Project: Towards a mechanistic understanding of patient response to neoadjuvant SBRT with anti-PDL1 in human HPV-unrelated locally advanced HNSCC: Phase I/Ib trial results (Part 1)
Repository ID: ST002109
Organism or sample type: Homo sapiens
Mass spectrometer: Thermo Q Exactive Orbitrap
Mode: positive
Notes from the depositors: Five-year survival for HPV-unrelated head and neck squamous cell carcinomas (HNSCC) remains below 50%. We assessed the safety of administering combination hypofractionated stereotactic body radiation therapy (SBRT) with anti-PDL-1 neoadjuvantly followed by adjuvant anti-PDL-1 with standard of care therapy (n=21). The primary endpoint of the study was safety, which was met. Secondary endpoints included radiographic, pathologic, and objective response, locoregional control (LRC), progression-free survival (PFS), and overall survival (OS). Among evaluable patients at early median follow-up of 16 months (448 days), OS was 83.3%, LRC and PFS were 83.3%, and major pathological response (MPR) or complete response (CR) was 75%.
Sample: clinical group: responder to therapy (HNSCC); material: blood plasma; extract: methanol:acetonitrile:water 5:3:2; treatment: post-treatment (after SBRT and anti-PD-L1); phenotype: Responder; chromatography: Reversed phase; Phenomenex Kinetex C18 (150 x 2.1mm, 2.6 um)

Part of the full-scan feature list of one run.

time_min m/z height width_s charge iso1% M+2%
1.82 240.180 1.9e5 2 - - -
1.82 548.327 1.3e5 2 - - -
1.83 163.075 2.7e5 2 - - -
1.83 125.060 2.4e5 2 - - -
1.83 151.075 2.2e5 2 - - -
1.83 346.009 2.0e5 5 - - -
1.83 210.112 1.0e5 1 - - -
1.83 98.513 9.4e4 6 - - -
1.84 122.547 3.3e5 9 - - -
1.84 85.066 2.6e5 3 - - -
1.84 304.175 2.6e5 10 - - -
1.84 363.143 2.5e5 3 - - -
1.84 181.086 2.3e5 2 - - -
1.84 227.154 2.1e5 1 - - -
1.84 172.133 1.9e5 2 - - -
1.84 156.991 1.8e5 8 - - -
1.84 223.988 1.8e5 2 - - -
1.84 287.204 1.8e5 2 - - -
1.84 291.180 1.8e5 2 - - -
1.84 158.117 1.6e5 3 - - -
1.84 137.096 1.6e5 4 - - -
1.84 196.017 1.5e5 6 - - -
1.84 378.240 1.5e5 4 - - -
1.84 89.507 1.5e5 5 - - -
1.84 630.192 1.5e5 7 - - -
1.84 480.156 1.3e5 7 - - -
1.84 371.326 1.3e5 3 - - -
1.84 116.107 1.1e5 6 - - -
1.84 109.102 1.1e5 7 - - -
1.84 110.522 9.9e4 8 - - -
1.84 299.148 9.6e4 2 - - -
1.84 72.082 1.4e5 8 - - -
1.84 143.107 1.2e5 2 - - -
1.84 114.055 1.2e5 10 - - -
1.84 135.080 9.6e4 5 - - -
1.84 112.076 9.4e4 7 - - -
1.85 251.185 2.4e5 2 - - -
1.85 328.060 2.3e5 3 - - -
1.85 118.065 1.6e5 6 - - -
1.85 277.102 1.4e5 4 - - -
1.85 259.117 1.4e5 2 - - -
1.85 214.144 1.2e5 3 - - -
1.85 464.130 1.1e5 7 - - -
1.85 81.071 1.1e5 3 - - -
1.85 193.122 9.8e4 4 - - -
1.85 264.090 9.2e4 10 - - -
1.85 115.075 9.1e4 1 - - -
1.85 521.189 2.9e5 3 - - -
1.85 146.117 2.9e5 3 - - -
1.85 102.067 2.7e5 11 - - -
1.85 80.050 2.7e5 4 - - -
1.85 465.269 2.5e5 2 - - -
1.85 96.081 2.0e5 3 - - -
1.85 146.060 2.0e5 5 - - -
1.85 165.031 1.7e5 6 - - -
1.85 332.243 1.7e5 3 - - -
1.85 136.076 1.7e5 4 - - -
1.85 578.140 1.7e5 2 - - -
1.85 133.101 1.6e5 2 - - -
1.85 144.102 1.6e5 4 - - -
1.85 141.091 1.5e5 5 - - -
1.85 82.066 1.3e5 4 - - -
1.85 373.098 1.3e5 7 - - -
1.85 312.111 1.2e5 3 - - -
1.85 85.085 1.2e5 9 - - -
1.85 185.117 1.1e5 3 - - -
1.85 283.263 1.1e5 5 - - -
1.85 482.295 1.0e5 1 - - -
1.85 242.011 9.6e4 3 - - -
1.85 165.091 8.1e4 6 - - -
1.86 124.076 3.1e5 2 - - -
1.86 151.112 3.0e5 3 - - -
1.86 169.122 2.6e5 3 - - -
1.86 186.221 1.7e5 2 - - -
1.86 188.091 1.6e5 2 - - -
1.86 519.138 1.3e5 4 - - -
1.86 513.247 1.3e5 1 - - -
1.86 99.045 1.1e5 7 - - -
1.86 227.128 2.4e5 4 - - -
1.86 398.326 1.6e5 3 - - -
1.86 216.903 1.5e5 1 - - -
1.86 123.117 1.3e5 5 - - -
1.86 312.216 1.1e5 2 - - -
1.87 330.084 2.1e5 4 - - -
1.87 137.132 2.0e5 4 - - -
1.87 185.059 2.0e5 3 - - -
1.87 85.068 1.5e5 7 - - -
1.87 267.120 1.2e5 3 - - -
1.87 84.067 1.1e5 2 - - -
1.87 149.045 8.1e4 2 - - -
1.87 297.242 8.1e4 6 - - -
1.87 198.149 7.5e4 3 - - -
1.88 315.143 3.5e5 2 - - -
1.88 371.110 2.9e5 2 - - -
1.88 199.169 1.3e5 4 - - -
1.88 127.112 1.2e5 5 - - -
1.88 302.232 1.1e5 3 - - -
1.88 100.040 7.7e4 7 - - -
1.88 465.127 7.4e4 4 - - -
1.88 332.080 7.4e4 2 - - -
1.88 264.180 6.5e4 5 - - -
1.88 208.073 3.1e5 3 - - -
1.88 327.216 2.7e5 3 - - -
1.88 209.117 2.7e5 4 - - -
1.88 140.011 2.6e5 3 - - -
1.88 629.194 2.0e5 8 - - -
1.88 345.227 1.9e5 4 - - -
1.88 326.209 1.7e5 3 - - -
1.88 507.232 1.6e5 2 - - -
1.88 367.209 1.3e5 3 - - -
1.88 230.102 1.2e5 4 - - -
1.88 303.180 8.2e4 2 - - -
1.88 291.195 7.8e4 2 - - -
1.88 353.136 7.3e4 1 - - -
1.88 123.041 7.1e4 2 - - -
1.89 247.154 2.8e5 2 - - -
1.89 98.985 2.5e5 3 - - -
1.89 225.112 2.1e5 5 - - -
1.89 81.045 1.7e5 12 - - -
1.89 207.101 1.5e5 2 - - -
1.89 195.101 1.3e5 2 - - -
1.89 95.061 1.1e5 7 - - -
1.89 111.081 8.3e4 3 - - -
1.89 392.131 8.2e4 2 - - -
1.89 582.206 7.4e4 5 - - -
1.89 102.092 1.1e5 10 - - -
1.89 301.164 1.0e5 2 - - -
1.90 269.136 1.3e5 2 - - -
1.90 86.061 1.3e5 7 - - -
1.90 299.149 1.0e5 2 - - -
1.90 166.086 1.0e5 6 - - -
1.90 157.122 1.0e5 4 - - -
1.90 309.227 7.1e4 3 - - -
1.90 223.169 7.0e4 2 - - -
1.90 447.117 5.3e4 3 - - -
1.90 190.071 2.2e5 14 - - -
1.90 585.270 2.0e5 2 - - -
1.90 371.153 2.0e5 3 - - -
1.90 313.162 1.9e5 3 - - -
1.90 275.068 1.7e5 2 - - -
1.90 235.057 1.7e5 3 - - -
1.90 332.057 1.7e5 2 - - -
1.90 252.123 1.7e5 2 - - -
1.90 350.232 1.6e5 2 - - -
1.90 69.046 1.4e5 8 - - -
1.90 179.060 1.4e5 3 - - -
1.90 145.101 1.4e5 2 - - -
1.90 139.112 1.3e5 4 - - -
1.90 171.076 1.3e5 7 - - -
1.90 75.056 1.3e5 10 - - -
1.90 115.087 1.3e5 4 - - -
1.90 224.063 1.2e5 10 - - -
1.90 107.071 1.1e5 3 - - -
1.90 99.056 1.1e5 9 - - -
1.90 89.060 1.0e5 5 - - -
1.90 171.101 1.0e5 6 - - -
1.90 227.164 9.3e4 2 - - -
1.90 178.086 8.9e4 4 - - -
1.90 125.071 8.8e4 6 - - -
1.90 334.058 8.6e4 1 - - -
1.90 171.138 8.2e4 4 - - -
1.90 358.258 8.1e4 2 - - -
1.90 299.061 8.0e4 3 - - -
1.90 211.169 7.9e4 4 - - -
1.90 180.102 7.9e4 3 - - -
1.90 230.175 7.7e4 2 - - -
1.90 380.256 6.9e4 5 - - -
1.90 116.053 6.0e4 6 - - -
1.90 322.077 5.3e4 4 - - -
1.90 128.042 4.8e4 2 - - -
1.90 524.361 4.7e4 4 - - -
1.91 163.075 3.5e5 2 - - -
1.91 112.018 2.8e5 4 - - -
1.91 177.127 2.5e5 2 - - -
1.91 336.238 2.4e5 3 - - -
1.91 149.060 2.0e5 4 - - -
1.91 480.344 1.8e5 4 - - -
1.91 82.638 1.7e5 2 - - -
1.91 813.682 1.7e5 10 - - -
1.91 83.487 1.7e5 2 - - -
1.91 705.581 1.6e5 9 - - -
1.91 468.308 1.6e5 3 - - -
1.91 731.605 1.5e5 9 - - -
1.91 146.980 1.5e5 13 - - -
1.91 117.070 1.4e5 3 - - -
1.91 223.988 1.4e5 7 - - -
1.91 155.047 1.4e5 2 - - -
1.91 305.159 1.3e5 1 - - -
1.91 111.519 1.3e5 8 - - -
1.91 237.112 1.3e5 2 - - -
1.91 790.557 1.2e5 9 - - -
1.91 482.324 1.2e5 5 - - -
1.91 111.039 1.2e5 4 - - -
1.91 568.339 1.2e5 5 - - -
1.91 147.056 1.1e5 3 - - -
1.91 225.060 1.1e5 7 - - -
1.91 184.985 1.1e5 6 - - -
1.91 508.339 1.0e5 3 - - -
1.91 150.128 9.8e4 3 - - -
1.91 85.029 9.7e4 5 - - -
